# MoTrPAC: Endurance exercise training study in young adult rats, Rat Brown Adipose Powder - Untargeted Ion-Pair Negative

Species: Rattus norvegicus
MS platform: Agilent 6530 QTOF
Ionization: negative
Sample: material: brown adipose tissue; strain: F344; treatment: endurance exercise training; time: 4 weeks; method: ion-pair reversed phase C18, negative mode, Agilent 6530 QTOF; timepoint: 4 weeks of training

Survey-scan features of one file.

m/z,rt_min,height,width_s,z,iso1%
539.003,7.43,2.4e3,8,-,-
450.993,7.45,5.2e3,9,-,-
100.935,7.45,4.9e3,27,-,-
491.005,7.45,3.8e3,11,-,-
415.020,7.45,3.4e3,7,-,-
369.019,7.45,2.5e3,14,-,-
171.987,7.47,1.1e4,14,-,-
169.013,7.47,8.3e3,14,-,-
327.002,7.47,6.8e3,15,-,-
300.010,7.47,2.6e3,35,-,-
144.969,7.47,2.4e3,6,-,-
247.974,7.47,2.3e3,15,-,-
409.003,7.48,6.4e3,14,-,-
366.958,7.48,2.4e3,16,-,-
187.982,7.50,6.4e3,7,-,-
189.009,7.50,5.7e3,6,-,-
424.999,7.50,4.9e3,9,-,-
452.994,7.50,3.6e3,6,-,-
349.013,7.50,2.5e3,8,-,-
466.993,7.50,2.5e3,6,-,-
115.998,7.50,2.3e3,7,-,-
355.004,7.52,9.6e3,6,-,-
103.005,7.52,6.7e3,6,-,-
213.002,7.52,6.1e3,6,-,-
437.001,7.52,4.0e3,11,-,-
113.023,7.52,3.4e3,6,-,-
342.995,7.52,3.1e3,6,-,-
377.005,7.52,2.8e3,7,-,-
524.980,7.52,2.8e3,16,-,-
1024.007,7.52,2.7e3,6,-,-
262.971,7.52,2.6e3,12,-,-
405.004,7.52,2.5e3,8,-,-
339.010,7.53,1.1e4,6,-,-
197.008,7.53,1.0e4,9,-,-
244.999,7.53,7.3e3,13,1,15
465.000,7.53,6.9e3,6,-,-
481.000,7.53,5.8e3,4,-,-
449.002,7.53,4.8e3,8,-,-
415.008,7.53,4.2e3,10,-,-
184.977,7.53,3.1e3,7,-,-
421.012,7.53,3.0e3,6,-,-
413.083,7.53,2.7e3,6,-,-
185.006,7.53,2.6e3,6,-,-
370.990,7.53,2.4e3,6,-,-
344.979,7.53,2.3e3,6,-,-
213.038,7.53,2.2e3,9,-,-
160.963,7.53,2.2e3,9,-,-
584.970,7.53,2.2e3,15,-,-
311.016,7.55,8.2e3,9,-,-
333.016,7.55,4.1e3,12,-,-
459.029,7.55,3.7e3,6,-,-
574.991,7.55,3.4e3,5,-,-
323.001,7.55,3.4e3,6,-,-
272.995,7.55,2.7e3,11,-,-
313.990,7.57,5.6e3,10,-,-
320.093,7.57,3.4e3,5,-,-
236.949,7.57,3.2e3,10,-,-
497.000,7.57,2.7e3,8,-,-
426.978,7.57,2.7e3,7,-,-
211.003,7.57,2.6e3,5,-,-
432.113,7.57,2.3e3,7,-,-
393.019,7.58,2.6e3,10,-,-
572.992,7.60,3.4e3,9,-,-
199.023,7.62,4.2e3,6,-,-
286.974,7.62,3.0e3,7,-,-
374.993,7.63,7.8e3,15,-,-
456.995,7.63,4.9e3,31,-,-
292.990,7.63,3.8e3,6,-,-
176.989,7.63,3.6e3,13,-,-
201.998,7.63,3.0e3,6,-,-
277.181,7.63,2.8e3,15,-,-
306.013,7.63,2.5e3,4,-,-
392.140,7.63,2.4e3,13,-,-
362.103,7.63,2.3e3,12,-,-
398.982,7.65,1.0e4,15,-,-
358.949,7.65,5.9e3,17,-,-
115.922,7.65,5.7e3,14,-,-
440.963,7.65,5.1e3,14,-,-
469.027,7.65,4.4e3,11,-,-
258.991,7.65,2.9e3,12,-,-
476.964,7.65,2.4e3,34,-,-
377.969,7.65,2.2e3,16,-,-
425.974,7.67,4.8e3,15,-,-
469.030,7.67,3.9e3,11,-,-
434.951,7.67,3.7e3,14,-,-
343.969,7.67,3.4e3,15,-,-
538.994,7.67,2.9e3,18,-,-
442.973,7.67,2.6e3,10,-,-
438.984,7.67,2.6e3,12,-,-
296.185,7.68,6.9e3,14,1,18
516.956,7.68,4.7e3,13,-,-
347.012,7.68,4.3e3,13,-,-
580.987,7.68,4.2e3,15,1,34
306.048,7.68,3.2e3,7,-,-
511.017,7.68,3.0e3,13,-,-
562.983,7.68,3.0e3,20,-,-
546.991,7.68,2.6e3,12,-,-
518.951,7.68,2.4e3,6,-,-
505.001,7.70,1.1e4,14,1,20
463.013,7.70,1.0e4,15,-,-
